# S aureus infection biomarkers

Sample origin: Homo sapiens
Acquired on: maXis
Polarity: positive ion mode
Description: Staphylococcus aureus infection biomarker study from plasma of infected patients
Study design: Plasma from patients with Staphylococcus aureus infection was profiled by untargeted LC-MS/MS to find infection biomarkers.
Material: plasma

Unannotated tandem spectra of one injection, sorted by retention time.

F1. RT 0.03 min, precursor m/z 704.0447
645.0095 18
644.9582 5
644.0078 100
602.0303 11

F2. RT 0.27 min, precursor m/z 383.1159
229.9828 8
214.0089 7
207.0165 5
205.0720 5
203.0536 100
200.8629 5
198.8595 11
191.0392 9
176.0328 6
160.0338 7
150.0114 6
135.0035 20
82.9457 6
80.9479 7

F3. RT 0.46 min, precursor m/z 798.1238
623.0203 5
622.0289 15
418.7269 2
385.9240 2
272.7961 2
211.0573 3
210.0519 11
203.0581 4
178.1066 4
177.1021 14
177.0753 2
161.0793 15
160.0759 100
96.9228 3

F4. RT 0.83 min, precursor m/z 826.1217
623.0316 14
622.0286 100
540.0029 2
205.0977 8
189.0744 6
188.0708 44
146.0600 2

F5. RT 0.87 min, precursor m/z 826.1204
623.0318 14
622.0303 100
540.0086 4
205.0960 9
189.0733 6
188.0705 46
146.0606 4

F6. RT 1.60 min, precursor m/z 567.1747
567.1697 7
432.0960 5
405.1465 8
377.1316 6
345.1239 8
344.1258 16
278.0906 23
277.0850 100
265.0883 5
260.0791 13
259.0741 45
255.0439 5
210.0421 11
97.9935 9

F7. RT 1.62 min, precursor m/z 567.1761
523.1939 6
479.1948 11
344.1288 13
278.0955 6
277.0873 100
277.0549 8
261.0624 6
260.0801 7
259.0777 35
242.0719 7
236.0536 9
210.0390 8
206.0485 7
167.0092 8

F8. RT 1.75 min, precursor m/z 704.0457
645.0135 19
644.0057 100
622.0287 5
602.0315 15
513.4555 6

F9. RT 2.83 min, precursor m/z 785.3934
694.3533 19
693.3523 25
483.2189 33
466.1918 17
465.2100 20
369.1805 25
313.1859 15
258.1066 17
240.1325 19
217.0839 15
216.1346 16
187.0724 15
183.1502 29
129.1017 100

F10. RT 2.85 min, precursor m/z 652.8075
544.2111 21
415.1558 9
389.2340 10
345.1348 8
344.1263 18
276.1541 13
258.1429 10
244.1271 20
227.0712 10
226.1174 21
213.0918 22
147.1148 31
129.1030 100
84.0798 13

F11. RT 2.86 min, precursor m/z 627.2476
627.2517 12
625.0288 19
624.0300 69
623.0159 7
622.0508 6
543.0135 6
470.9786 5
453.2238 9
452.2205 22
451.2133 100
393.2005 12

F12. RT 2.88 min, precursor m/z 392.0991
303.9898 5
243.0776 5
204.0824 6
191.0258 5
190.0303 8
189.0264 65
157.0346 5
155.0395 100
149.0254 7
147.0075 4
138.0143 15
125.1079 4
114.0213 9
113.0172 24

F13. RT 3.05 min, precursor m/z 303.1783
303.1765 100
298.1511 6
247.0880 13
237.0871 5
202.1009 6
169.0502 6
139.0367 12

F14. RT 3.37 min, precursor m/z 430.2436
430.2463 6
308.0502 4
242.1353 14
226.9259 3
217.1274 18
216.1231 100
216.0707 4
160.0645 4
159.0662 42
123.1160 17
115.0391 13
102.0928 7
99.0416 5
81.0733 3

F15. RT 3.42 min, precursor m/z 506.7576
244.1277 14
240.1324 19
226.1188 24
216.1339 11
215.1403 8
213.0876 20
209.0914 14
185.0919 9
184.1068 9
173.0930 9
130.1061 15
129.1023 100
102.0572 12
84.0825 16

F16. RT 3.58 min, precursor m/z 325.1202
325.1244 10
279.1191 20
194.0992 9
193.0968 30
174.0597 42
151.0215 9
146.0657 10
129.0559 12
128.0533 100
107.0473 21
102.0379 12
100.0429 9
95.0771 10
94.0661 14

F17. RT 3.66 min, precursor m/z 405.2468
405.2452 100
403.7158 3
403.2106 7
359.1901 3
321.1185 3
277.1004 6
251.0782 7
233.0668 4
231.0874 3
210.1844 3
207.0513 4
197.0697 2
189.0360 2
177.1099 4

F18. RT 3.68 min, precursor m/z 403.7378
321.1194 20
303.1035 30
277.0959 47
251.0831 100
235.9612 14
233.0690 44
227.1145 19
207.0529 41
198.9666 14
189.0436 17
133.0859 18
84.0781 14

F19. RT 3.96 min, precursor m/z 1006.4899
1006.4863 77
809.8828 15
809.3847 20
808.8850 42
732.3337 14
563.2750 19
464.2131 29
400.1967 21
395.2302 50
367.2342 41
263.1392 100
155.0809 17
110.0717 17
86.0970 14

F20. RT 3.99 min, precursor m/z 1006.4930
1006.4946 36
842.4172 13
808.8904 14
563.2859 15
549.2941 16
464.2172 33
409.2057 18
395.2275 27
367.2321 42
310.1422 16
264.1401 10
263.1394 100
155.0791 16
110.0732 13

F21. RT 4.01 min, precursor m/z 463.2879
463.2882 100
461.2753 3
401.0119 2
289.1666 8
288.1582 37
239.1166 2
204.0721 5
203.0705 43
179.0667 2
137.0603 4

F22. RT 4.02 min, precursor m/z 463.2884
463.2901 100
366.9785 2
289.1630 13
288.1601 61
245.0823 3
204.0741 7
203.0701 71
171.0475 3
138.0597 2
137.0614 14
112.0782 2

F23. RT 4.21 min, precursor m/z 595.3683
595.3636 100
367.0979 7
299.1401 6
255.1208 6
247.0556 5

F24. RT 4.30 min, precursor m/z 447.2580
447.2570 100
388.2321 9
387.2332 20
329.1982 8
329.1168 5
202.1040 5
189.0230 5

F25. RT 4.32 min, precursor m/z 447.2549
447.2563 100
443.0638 5
388.2312 6
387.2345 27
287.1588 6
221.0484 9
219.1760 7
209.1312 5
205.0079 6
189.0309 6
173.0367 6
155.0309 5
145.0850 6

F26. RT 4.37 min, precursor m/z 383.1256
351.1028 8
333.0871 8
331.2137 12
257.0603 16
236.0340 9
229.0652 43
213.0690 21
211.0492 16
183.0358 9
160.0428 100
138.0363 9
137.0352 23
125.0353 25
114.0378 64

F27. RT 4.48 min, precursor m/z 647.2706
331.1300 31
330.1436 15
329.1475 51
327.1331 15
314.1225 22
313.1200 97
301.1217 19
300.1396 31
299.1372 100
284.1121 12
283.1097 32
271.1089 19
253.1362 12
253.1095 12

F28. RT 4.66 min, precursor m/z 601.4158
599.2820 4
582.2620 6
313.1499 5
301.1219 11
300.1439 18
299.1393 100
299.0855 4
296.1306 10
286.1313 6
285.1173 4
255.0846 4
243.1102 4
241.1337 4
225.0971 4

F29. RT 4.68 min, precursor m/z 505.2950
445.2692 100
329.1955 45
271.1018 40
127.1101 49

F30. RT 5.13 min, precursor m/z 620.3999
558.0164 36
541.0103 9
540.0060 100
477.9891 41
475.9937 20
457.9833 7
455.9864 18
415.9749 15
413.9738 13
393.9710 20
351.9595 8
331.9527 12
329.9579 5
289.9439 6

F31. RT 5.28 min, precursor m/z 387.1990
223.0599 38
221.0443 22
197.0798 10
195.0656 100
193.0498 29
169.0482 20
167.0705 46
165.0529 9
151.0766 34
149.0598 47
147.0438 11
141.0558 18
123.0800 12
121.0633 18

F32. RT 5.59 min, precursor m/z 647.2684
647.2698 22
515.2286 5
443.1770 13
441.1651 15
413.1752 5
327.1354 11
301.1181 10
300.1449 23
299.1386 100
285.1273 5
284.1111 5
255.1133 10
205.0946 6
190.0837 5

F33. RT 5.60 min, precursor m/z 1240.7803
440.2190 14
422.1997 10
416.2153 23
298.1422 8
289.1538 14
288.1560 100
270.1453 19
261.1657 8
248.1257 9
247.1410 12
191.1022 8
169.0965 26
136.0745 21
120.0809 23

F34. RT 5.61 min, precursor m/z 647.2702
647.2648 17
515.2274 4
443.1806 8
441.1623 9
326.1311 5
313.1482 6
301.1248 11
300.1407 18
299.1388 100
299.0607 5
255.1143 12
217.0974 5
190.0831 6
148.0760 8

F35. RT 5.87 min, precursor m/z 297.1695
215.0235 7
167.0367 10
147.0324 5
139.0362 5
126.0234 7
125.0226 100
112.0478 5
97.0308 17
83.0503 8

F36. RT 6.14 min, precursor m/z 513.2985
476.3102 7
457.2321 100
429.1735 3
314.0695 3
312.2606 7
311.2534 20
311.1861 3
228.9805 4
221.0808 4
216.9792 5
184.0724 20
163.0226 4
146.9806 22
104.1074 41

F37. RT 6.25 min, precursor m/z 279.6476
240.1016 12
216.9790 62
198.9661 21
190.9639 65
184.0735 100
181.0264 13
172.9554 17
162.9431 13
154.9420 14
136.9294 15
130.9977 12
124.9996 54
118.9203 13
104.1069 19

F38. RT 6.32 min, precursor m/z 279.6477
228.9824 10
216.9796 48
198.9674 20
190.9632 52
185.0766 12
184.0739 100
180.9589 11
172.9535 18
162.9483 12
154.9425 10
131.0006 11
124.9993 21
112.9921 12
104.1080 40

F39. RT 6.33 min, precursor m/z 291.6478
228.9756 31
216.9781 83
198.9685 22
190.9630 56
185.0766 24
184.0735 100
181.0311 14
180.9576 14
172.9551 17
162.9470 19
136.9317 19
125.0002 25
112.9919 16
104.1060 21

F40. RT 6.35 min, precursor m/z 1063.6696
1063.6705 17
546.3459 5
545.3419 26
544.3395 96
543.3246 5
542.3212 15
526.3280 6
522.3455 5
521.3431 27
520.3393 100
502.3292 6
483.2490 7
184.0734 51
104.1073 25

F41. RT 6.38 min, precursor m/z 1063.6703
1063.6591 16
566.3232 8
545.3383 26
544.3345 68
543.3204 18
542.3223 52
526.3394 8
521.3325 22
520.3374 100
520.2615 8
483.2430 26
258.1096 7
184.0735 42
104.1081 42

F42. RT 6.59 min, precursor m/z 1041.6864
1041.6853 14
548.3625 5
547.3588 27
546.3550 98
528.3431 4
518.3185 6
498.3451 4
497.3431 25
496.3395 100
478.3294 7
258.1107 3
185.0775 4
184.0734 53
104.1071 26

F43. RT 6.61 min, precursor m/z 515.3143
478.3287 6
460.2548 6
459.2484 100
449.2016 4
437.1953 3
415.2264 3
313.2741 33
239.2305 3
216.9832 7
198.9670 4
184.0729 10
176.9950 3
146.9837 18
104.1074 41

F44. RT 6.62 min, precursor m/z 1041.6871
547.3581 8
546.3556 43
545.3400 7
544.3386 28
523.3576 7
522.3547 35
519.3225 8
518.3210 21
497.3359 14
496.3421 44
485.2731 8
459.2499 15
184.0739 100
104.1077 25

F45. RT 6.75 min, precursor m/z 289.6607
274.0116 25
256.0043 78
252.9543 22
240.9551 22
240.1013 32
237.9931 32
232.9532 18
231.9299 18
214.9402 100
196.9294 24
188.9247 41
184.0740 66
181.0286 22
104.1060 32

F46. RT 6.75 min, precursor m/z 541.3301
505.3480 5
504.3426 13
486.2676 6
485.2646 100
476.2181 5
475.2149 9
340.2983 4
339.2895 35
339.2230 4
216.9787 8
184.0738 19
146.9810 22
105.1089 4
104.1069 61

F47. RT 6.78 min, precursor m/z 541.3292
504.3496 5
486.2721 11
485.2609 100
483.2558 7
385.2052 4
339.2917 14
240.1011 6
184.0742 48
163.0171 5
146.9806 18
135.1141 4
124.9988 10
104.1086 29
101.0658 4

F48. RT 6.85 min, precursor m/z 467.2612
467.2610 100
465.2479 14
422.2534 1
412.2028 2
411.1920 5
409.1840 3
393.1992 4
347.1778 2
293.3009 2
292.3015 4
197.0702 2
184.0755 4
163.1248 1
151.0717 3

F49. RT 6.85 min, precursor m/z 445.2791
241.0713 17
223.0613 54
221.0443 21
213.0762 14
197.0822 16
196.0676 13
195.0658 100
193.0494 24
169.0500 35
167.0702 61
151.0764 37
149.0601 40
141.0552 16
123.0799 16

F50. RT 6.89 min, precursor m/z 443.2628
239.0551 7
223.0569 10
222.0477 14
221.0444 89
211.0614 9
195.0648 14
193.0522 12
180.0359 9
179.0341 100
169.0514 9
167.0677 7
151.0771 8
151.0393 13
149.0591 9

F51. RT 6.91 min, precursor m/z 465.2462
465.2481 100
463.3068 8
409.1844 18
292.2979 5
241.0708 12
222.0431 6
195.0874 5
195.0609 7
184.0754 9
169.0520 6
151.0786 5
121.0687 9

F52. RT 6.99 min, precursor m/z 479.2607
479.2632 100
423.1952 12
405.1963 3
236.0634 2
184.0742 5
125.0007 3
104.1059 3

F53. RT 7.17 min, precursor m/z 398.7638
397.2238 13
357.2415 8
355.2166 14
339.2179 15
338.2098 20
337.2040 100
331.2148 21
320.2012 9
319.1929 18
313.2059 10
216.9770 9
205.1232 7
184.0728 23
163.0164 28

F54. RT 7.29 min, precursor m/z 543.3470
488.2834 12
487.2809 100
487.2068 5
477.2352 4
341.3039 25
301.0579 5
300.0637 10
299.0629 37
283.0302 5
281.0453 5
184.0742 19
146.9819 27
133.0831 4
104.1072 27

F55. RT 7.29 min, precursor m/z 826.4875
645.5011 8
487.2806 6
240.0927 8
239.0957 17
221.0856 7
191.0736 12
189.0956 5
184.0735 100
177.1092 9
165.0568 12
147.0468 26
146.9801 8
145.0703 7
133.0830 11

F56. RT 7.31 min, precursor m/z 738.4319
478.3229 8
299.0675 12
239.0977 21
235.1032 17
213.1103 9
191.0754 40
184.0741 100
165.0596 10
147.0459 84
145.0670 16
143.1110 7
133.0856 13
120.9664 8
89.0616 11

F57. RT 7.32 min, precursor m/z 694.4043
239.0975 47
235.0997 25
192.0750 17
191.0741 63
189.0940 16
184.0745 16
177.1112 14
165.0594 17
148.0461 8
147.0469 100
145.0701 41
143.1046 11
133.0892 25
129.0896 12

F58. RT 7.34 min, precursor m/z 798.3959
798.3995 3
325.0828 3
323.0984 3
301.0579 13
300.0631 30
299.0619 100
281.0526 14
191.0700 5
185.0741 4
184.0738 60
147.0459 8
145.0680 3
133.0849 7
89.0617 3

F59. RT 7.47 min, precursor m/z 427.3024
427.3037 100
419.2542 6
361.2188 6
355.2158 6
337.2093 18
335.1784 7
331.2131 6
319.1976 9
311.2952 6
203.0232 15
185.0386 6
184.0736 19
163.0123 12
86.0958 9

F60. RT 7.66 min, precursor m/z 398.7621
355.2179 16
339.2197 14
338.2083 19
337.2050 100
332.2196 8
331.2195 7
320.2004 6
319.1948 23
313.2047 9
216.9776 9
184.0738 14
163.0141 20
125.0004 11
86.0917 6
